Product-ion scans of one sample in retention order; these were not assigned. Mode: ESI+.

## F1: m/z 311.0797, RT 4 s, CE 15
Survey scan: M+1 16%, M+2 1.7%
ions = [(119.8622, 99), (135.0030, 126), (192.8728, 157), (204.8780, 111), (209.8699, 999), (209.8758, 717), (210.8723, 442), (210.8775, 453), (211.8725, 382), (212.8749, 98), (228.8788, 124), (229.2731, 99), (229.8956, 111), (233.8405, 118), (245.8920, 111), (250.8944, 149), (250.9005, 432), (251.8983, 233), (251.9062, 123), (252.8990, 115), (255.8735, 252), (288.8000, 111)]

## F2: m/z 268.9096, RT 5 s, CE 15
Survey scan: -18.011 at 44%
ions = [(112.8966, 469), (112.9001, 409), (122.9486, 446), (135.0902, 540), (136.0613, 419), (140.9130, 309), (144.9217, 810), (153.9203, 364), (156.8900, 459), (157.8963, 283), (168.9247, 405), (187.8568, 486), (191.8497, 378), (192.8623, 999), (192.8984, 310), (194.8957, 257), (201.8703, 338), (209.8408, 283), (210.8838, 257), (210.8918, 702), (233.8559, 432), (236.8937, 324)]

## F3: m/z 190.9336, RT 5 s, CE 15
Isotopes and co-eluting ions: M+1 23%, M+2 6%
ions = [(131.9049, 158), (132.9023, 999), (134.9037, 123), (135.0422, 188), (135.0479, 145), (136.0423, 202), (139.1198, 149), (149.9081, 386), (156.8930, 210), (165.0657, 166), (168.9247, 155), (170.9160, 174)]

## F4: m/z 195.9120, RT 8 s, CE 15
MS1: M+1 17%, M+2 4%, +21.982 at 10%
ions = [(112.0753, 828), (116.9301, 561), (120.9509, 856), (132.9032, 913), (133.9148, 599), (136.8986, 400), (139.9501, 999), (149.9062, 913), (150.9124, 599), (174.0580, 485)]

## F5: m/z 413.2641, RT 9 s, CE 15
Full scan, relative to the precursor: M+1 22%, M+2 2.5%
ions = [(184.8943, 819), (198.9958, 559), (214.9242, 579), (228.8486, 779), (232.8539, 539), (249.8379, 779), (261.7638, 859), (265.8035, 699), (275.7724, 559), (292.8080, 879), (301.1438, 739), (306.7610, 739), (313.0669, 839), (314.9121, 460), (332.8055, 999), (338.7591, 559), (338.8637, 579), (340.2646, 460), (349.1480, 679), (352.8598, 460), (356.1865, 480), (356.7489, 519)]

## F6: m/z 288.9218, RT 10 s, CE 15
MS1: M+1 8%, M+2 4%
ions = [(127.8640, 380), (132.9047, 285), (140.9162, 380), (167.9150, 274), (170.8132, 333), (176.0261, 297), (178.0392, 488), (185.0368, 333), (195.7901, 380), (196.8528, 333), (200.8893, 416), (206.8975, 285), (209.8789, 459), (212.8749, 523), (213.0412, 274), (215.0235, 380), (218.8509, 404), (218.8671, 333), (227.8819, 773), (229.8729, 999), (255.8749, 559), (256.3120, 488)]

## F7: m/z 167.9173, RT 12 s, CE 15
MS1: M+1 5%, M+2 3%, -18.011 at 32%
ions = [(123.9572, 529), (131.0948, 999), (131.9515, 470)]

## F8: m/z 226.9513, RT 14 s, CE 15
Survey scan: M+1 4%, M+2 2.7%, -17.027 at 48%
ions = [(128.8951, 138), (128.9310, 249), (130.9251, 259), (132.9032, 836), (133.9047, 259), (136.9050, 138), (140.9105, 164), (149.9072, 999), (150.9149, 178), (151.9129, 172), (151.9244, 155), (154.0694, 224), (156.8856, 371), (157.8716, 164), (167.8764, 147), (167.9142, 729), (167.9206, 577), (174.1023, 241), (178.8989, 388), (185.0725, 259), (190.9293, 140), (212.8912, 223)]

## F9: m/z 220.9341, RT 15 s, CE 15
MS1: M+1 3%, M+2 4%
ions = [(99.9995, 297), (104.0568, 734), (111.8927, 234), (123.0779, 451), (128.8963, 435), (132.9018, 999), (133.9077, 937), (133.9145, 375), (137.8798, 281), (146.1020, 390), (148.9078, 359), (150.1674, 297), (150.9116, 297), (176.8147, 406), (177.2189, 297), (186.9121, 312), (187.8658, 281), (203.0396, 281), (207.0342, 219), (214.0544, 734)]

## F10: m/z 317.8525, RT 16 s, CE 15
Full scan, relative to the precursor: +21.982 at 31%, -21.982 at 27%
ions = [(110.9077, 387), (127.8637, 466), (146.8981, 354), (156.8880, 870), (172.8676, 660), (176.0717, 532), (180.8959, 370), (182.9113, 338), (189.8730, 758), (193.8835, 532), (194.8580, 403), (207.8567, 322), (212.8312, 403), (233.8342, 322), (233.8490, 532), (237.8803, 387), (256.8476, 999), (260.8307, 322), (264.8674, 354), (273.8775, 419), (277.8513, 354), (300.8297, 338)]

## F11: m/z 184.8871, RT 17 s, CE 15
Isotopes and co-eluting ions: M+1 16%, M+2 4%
ions = [(132.9037, 899), (136.9845, 475), (138.9635, 999), (141.1599, 774), (148.0009, 450), (157.1248, 999), (162.9145, 599)]

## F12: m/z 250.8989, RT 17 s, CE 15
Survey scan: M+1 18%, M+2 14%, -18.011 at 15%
ions = [(105.0691, 719), (132.1432, 425), (133.1359, 400), (133.9123, 400), (144.9264, 774), (148.9127, 599), (150.9097, 624), (151.8636, 400), (151.9247, 949), (161.9045, 425), (162.0787, 500), (164.0602, 447), (164.9235, 400), (166.0988, 400), (167.9164, 999), (168.9275, 624), (174.8739, 849), (182.9202, 423), (185.9298, 598), (192.9018, 450), (194.9084, 719), (200.9252, 774)]

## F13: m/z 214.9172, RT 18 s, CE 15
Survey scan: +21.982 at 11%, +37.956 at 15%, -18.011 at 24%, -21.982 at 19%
ions = [(112.9200, 819), (113.0423, 410), (114.8987, 563), (129.0703, 487), (131.9262, 999), (132.9021, 973), (133.1677, 435), (133.8254, 487), (135.0720, 692), (136.9050, 512), (140.9199, 461), (141.0094, 487), (162.0453, 717), (175.0235, 582), (188.0636, 563), (189.1141, 768), (201.0482, 640)]

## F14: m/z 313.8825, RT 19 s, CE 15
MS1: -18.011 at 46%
ions = [(127.8658, 358), (150.9147, 565), (163.8497, 377), (171.8589, 509), (178.9083, 415), (184.8912, 415), (191.8465, 999), (204.8347, 565), (205.8457, 547), (209.8726, 735), (213.8329, 547), (214.8287, 659), (216.8541, 659), (227.8782, 358), (228.9092, 471), (234.8416, 754), (235.8387, 434), (238.9467, 886), (252.8860, 641), (256.8197, 415), (258.8991, 641), (301.2090, 848)]

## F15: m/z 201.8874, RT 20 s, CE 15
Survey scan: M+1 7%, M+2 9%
ions = [(106.9604, 313), (128.9112, 485), (132.9026, 313), (138.8979, 725), (140.9676, 411), (144.0827, 426), (144.9064, 313), (146.9158, 294), (149.9054, 313), (150.0672, 313), (151.8071, 666), (156.8902, 372), (159.0548, 999), (167.9121, 568)]

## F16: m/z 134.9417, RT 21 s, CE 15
ions = [(116.0444, 999), (116.9343, 678), (119.0319, 535), (125.2227, 820)]

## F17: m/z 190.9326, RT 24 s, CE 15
ions = [(104.9599, 95), (107.0493, 299), (132.9049, 999), (133.8991, 91), (134.1309, 57), (134.9354, 110), (134.9405, 96), (135.0472, 80), (136.0477, 125), (150.9136, 51), (152.1171, 162), (154.9116, 71), (156.8945, 51), (167.1893, 47), (168.9259, 74)]

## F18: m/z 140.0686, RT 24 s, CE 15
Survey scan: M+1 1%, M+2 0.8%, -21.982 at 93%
ions = [(100.9335, 999), (113.4073, 823)]

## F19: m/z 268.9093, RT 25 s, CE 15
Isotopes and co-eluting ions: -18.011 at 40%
ions = [(100.9334, 122), (116.9329, 122), (134.0174, 220), (134.8898, 180), (135.0015, 194), (148.8994, 131), (156.8875, 237), (160.8873, 375), (160.9171, 294), (167.0861, 302), (171.8588, 114), (188.8527, 139), (189.8752, 229), (193.8713, 147), (205.8833, 162), (206.9034, 198), (209.8724, 220), (210.8832, 999), (212.8736, 343), (212.9167, 139), (223.8746, 180), (228.8915, 122)]

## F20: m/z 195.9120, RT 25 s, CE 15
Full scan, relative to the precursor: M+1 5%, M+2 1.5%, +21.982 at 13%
ions = [(108.0494, 461), (108.0563, 365), (116.8660, 365), (118.9195, 307), (118.9668, 307), (120.9525, 980), (125.0701, 288), (132.9033, 903), (133.9043, 301), (133.9133, 577), (136.9009, 327), (138.9542, 999), (139.8911, 327), (141.0713, 325), (144.0410, 365), (148.9089, 346), (149.1062, 941), (153.0701, 320)]

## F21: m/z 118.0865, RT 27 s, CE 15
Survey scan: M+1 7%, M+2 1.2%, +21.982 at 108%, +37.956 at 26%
ions = [(118.0875, 999)]

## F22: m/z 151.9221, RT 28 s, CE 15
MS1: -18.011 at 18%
ions = [(113.9621, 239), (118.9198, 999), (122.0580, 209)]

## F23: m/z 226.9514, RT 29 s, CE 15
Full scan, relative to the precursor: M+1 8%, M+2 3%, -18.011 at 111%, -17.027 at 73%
ions = [(104.1013, 175), (132.9046, 999), (133.9024, 230), (133.9085, 265), (134.0953, 485), (138.9039, 184), (144.1415, 165), (144.9283, 242), (149.9069, 495), (150.9081, 301), (152.9267, 213), (156.8906, 194), (157.8908, 191), (160.8855, 145), (168.9037, 165), (168.9175, 669), (183.0059, 262), (187.8816, 427), (190.9308, 223), (190.9430, 204), (192.9806, 155), (194.0701, 271)]

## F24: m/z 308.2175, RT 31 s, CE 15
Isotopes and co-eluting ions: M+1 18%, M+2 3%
ions = [(112.1122, 85), (158.0842, 67), (158.8908, 42), (185.1295, 52), (192.8685, 82), (198.1083, 45), (200.8401, 47), (207.8736, 60), (207.8797, 106), (208.8757, 75), (209.8732, 999), (210.8687, 174), (210.8749, 168), (211.8772, 45), (216.1212, 75), (216.1266, 97), (227.8846, 88), (234.1291, 78), (239.1597, 56), (245.8922, 46), (250.9017, 222), (268.9118, 127)]

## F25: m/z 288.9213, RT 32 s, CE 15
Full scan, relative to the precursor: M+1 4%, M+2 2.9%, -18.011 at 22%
ions = [(121.8596, 470), (128.8740, 881), (139.9069, 548), (149.9067, 586), (162.9358, 646), (168.9082, 685), (168.9221, 568), (174.9108, 509), (182.9040, 392), (184.8674, 470), (190.9361, 392), (192.9363, 685), (195.1210, 446), (201.0410, 666), (202.9150, 431), (206.8999, 529), (208.8582, 392), (209.8663, 881), (210.8731, 999), (211.8657, 450), (214.8633, 392), (223.7897, 548)]

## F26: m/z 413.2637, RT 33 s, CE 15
ions = [(181.2095, 353), (183.8422, 338), (254.0360, 415), (260.7883, 569), (262.1546, 430), (262.7736, 584), (263.7645, 645), (265.8099, 999), (267.8072, 446), (277.8223, 476), (279.8194, 676), (293.8187, 722), (304.7589, 476), (326.8030, 384), (344.7550, 369), (346.2276, 400), (347.1804, 645), (351.7547, 507), (353.7563, 353), (355.7572, 415), (372.2132, 492), (413.2603, 615)]

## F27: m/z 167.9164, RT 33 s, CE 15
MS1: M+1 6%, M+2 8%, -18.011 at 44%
ions = [(110.6018, 971), (116.6047, 394), (116.9322, 500), (131.9076, 999)]

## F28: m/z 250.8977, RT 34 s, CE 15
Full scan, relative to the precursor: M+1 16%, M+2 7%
ions = [(118.9166, 194), (132.9070, 212), (133.9100, 571), (141.9006, 237), (149.9042, 320), (149.9090, 833), (150.9145, 999), (151.8935, 213), (151.9237, 452), (167.9170, 413), (168.9247, 194), (169.9289, 388), (174.9184, 183), (182.9203, 215), (186.0639, 377), (186.9157, 377), (186.9237, 205), (193.9186, 215), (202.9306, 205), (209.9328, 302), (213.7721, 237), (248.1030, 205)]

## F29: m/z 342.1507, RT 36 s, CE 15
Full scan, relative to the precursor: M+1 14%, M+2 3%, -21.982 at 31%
ions = [(117.9866, 254), (125.9998, 260), (134.9001, 165), (162.0737, 190), (187.8245, 159), (191.0081, 165), (191.0803, 190), (199.8201, 152), (207.0433, 203), (212.8630, 146), (226.0579, 152), (234.0030, 228), (251.0966, 184), (252.8806, 165), (255.0862, 260), (256.0699, 990), (257.0664, 336), (281.0855, 146), (283.0696, 502), (283.0782, 999), (284.0874, 317), (285.8103, 178)]

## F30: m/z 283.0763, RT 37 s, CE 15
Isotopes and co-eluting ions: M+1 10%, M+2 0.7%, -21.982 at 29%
ions = [(122.0587, 340), (135.0980, 559), (149.1317, 378), (172.8598, 300), (203.0549, 380), (209.8699, 145), (209.8750, 668), (210.0310, 420), (212.1425, 579), (232.1246, 396), (267.1574, 999), (283.0784, 461)]

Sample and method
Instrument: Waters SYNAPT G2-S
